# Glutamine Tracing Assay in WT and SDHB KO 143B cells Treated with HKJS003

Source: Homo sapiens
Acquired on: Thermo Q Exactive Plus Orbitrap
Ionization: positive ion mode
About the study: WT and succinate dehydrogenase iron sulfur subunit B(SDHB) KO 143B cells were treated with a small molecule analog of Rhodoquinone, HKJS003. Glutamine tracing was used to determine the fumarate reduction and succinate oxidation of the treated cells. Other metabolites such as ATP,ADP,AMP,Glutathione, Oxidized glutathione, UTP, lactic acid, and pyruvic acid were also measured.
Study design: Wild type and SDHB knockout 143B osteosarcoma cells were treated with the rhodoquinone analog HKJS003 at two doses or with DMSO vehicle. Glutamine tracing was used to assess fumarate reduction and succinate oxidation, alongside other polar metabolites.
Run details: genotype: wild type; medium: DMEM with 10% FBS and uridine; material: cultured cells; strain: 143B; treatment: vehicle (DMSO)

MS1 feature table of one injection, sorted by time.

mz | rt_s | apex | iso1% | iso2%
143.004 | 445 | 2.7e4 | - | -
98.985 | 447 | 1.4e5 | - | -
173.021 | 447 | 1.1e5 | - | -
429.208 | 447 | 7.8e4 | - | -
140.011 | 447 | 7.6e4 | - | -
254.069 | 447 | 6.2e4 | - | -
313.108 | 447 | 5.9e4 | - | -
97.085 | 447 | 2.5e4 | - | -
214.099 | 448 | 1.0e5 | - | -
377.229 | 448 | 4.9e4 | - | -
400.244 | 448 | 4.2e4 | - | -
180.138 | 448 | 3.0e4 | - | -
212.106 | 450 | 9.4e4 | - | -
194.010 | 450 | 8.3e4 | - | -
93.055 | 450 | 5.0e4 | - | -
139.076 | 450 | 3.6e4 | - | -
332.118 | 450 | 2.8e4 | - | -
75.103 | 450 | 2.6e4 | - | -
384.150 | 451 | 2.0e5 | - | -
138.055 | 451 | 1.3e5 | - | -
255.107 | 451 | 8.3e4 | - | -
186.076 | 451 | 8.2e4 | - | -
272.134 | 451 | 7.4e4 | - | -
216.087 | 451 | 6.5e4 | - | -
279.101 | 451 | 3.4e4 | - | -
236.164 | 451 | 3.4e4 | - | -
204.087 | 452 | 1.8e5 | - | -
222.097 | 452 | 1.1e5 | - | -
304.087 | 452 | 8.1e4 | - | -
366.140 | 454 | 8.2e4 | - | -
264.108 | 454 | 7.5e4 | - | -
287.060 | 454 | 7.0e4 | - | -
119.049 | 454 | 6.0e4 | - | -
231.098 | 454 | 4.3e4 | - | -
152.983 | 455 | 5.1e4 | - | -
196.133 | 455 | 4.2e4 | - | -
391.054 | 457 | 2.9e5 | - | -
442.060 | 457 | 2.4e5 | - | -
450.048 | 457 | 2.0e5 | - | -
283.050 | 457 | 1.8e5 | - | -
552.060 | 457 | 1.1e5 | - | -
658.066 | 457 | 8.4e4 | - | -
603.067 | 457 | 7.5e4 | - | -
743.096 | 457 | 7.0e4 | - | -
79.229 | 457 | 6.6e4 | - | -
662.060 | 457 | 6.3e4 | - | -
656.070 | 457 | 5.9e4 | - | -
739.101 | 457 | 5.5e4 | - | -
79.007 | 457 | 5.4e4 | - | -
452.045 | 457 | 5.1e4 | - | -
339.048 | 457 | 5.0e4 | - | -
232.044 | 457 | 4.6e4 | - | -
322.107 | 457 | 4.2e4 | - | -
350.102 | 457 | 4.0e4 | - | -
366.082 | 457 | 3.3e4 | - | -
285.047 | 458 | 3.6e5 | - | -
177.044 | 458 | 3.3e5 | - | -
179.041 | 458 | 3.3e5 | - | -
393.051 | 458 | 2.9e5 | - | -
342.044 | 458 | 2.7e5 | - | -
503.051 | 458 | 2.2e5 | - | -
287.044 | 458 | 2.0e5 | - | -
495.063 | 458 | 1.6e5 | - | -
707.076 | 458 | 1.5e5 | - | -
395.048 | 458 | 1.4e5 | - | -
721.056 | 458 | 1.2e5 | - | -
389.057 | 458 | 1.1e5 | - | -
607.060 | 458 | 1.0e5 | - | -
554.057 | 458 | 8.7e4 | - | -
505.049 | 458 | 8.6e4 | - | -
660.063 | 458 | 8.5e4 | - | -
609.057 | 458 | 7.3e4 | - | -
289.041 | 458 | 7.3e4 | - | -
196.007 | 458 | 5.8e4 | - | -
556.054 | 458 | 5.2e4 | - | -
79.451 | 458 | 5.1e4 | - | -
129.055 | 458 | 4.7e4 | - | -
241.119 | 458 | 4.0e4 | - | -
445.054 | 458 | 4.0e4 | - | -
308.091 | 460 | 1.3e5 | - | -
181.038 | 460 | 1.2e5 | - | -
605.064 | 460 | 1.1e5 | - | -
344.041 | 460 | 7.2e4 | - | -
741.098 | 460 | 6.4e4 | - | -
200.008 | 460 | 4.9e4 | - | -
397.045 | 460 | 4.6e4 | - | -
163.071 | 460 | 4.6e4 | - | -
314.105 | 460 | 4.1e4 | - | -
178.036 | 460 | 4.0e4 | - | -
154.980 | 460 | 4.0e4 | - | -
220.118 | 460 | 3.8e4 | - | -
184.133 | 460 | 3.3e4 | - | -
198.965 | 460 | 3.1e4 | - | -
274.092 | 461 | 3.1e5 | - | -
252.108 | 461 | 1.6e5 | - | -
198.011 | 461 | 1.3e5 | - | -
156.984 | 461 | 1.2e5 | - | -
105.045 | 461 | 7.0e4 | - | -
222.116 | 461 | 6.9e4 | - | -
178.071 | 461 | 5.9e4 | - | -
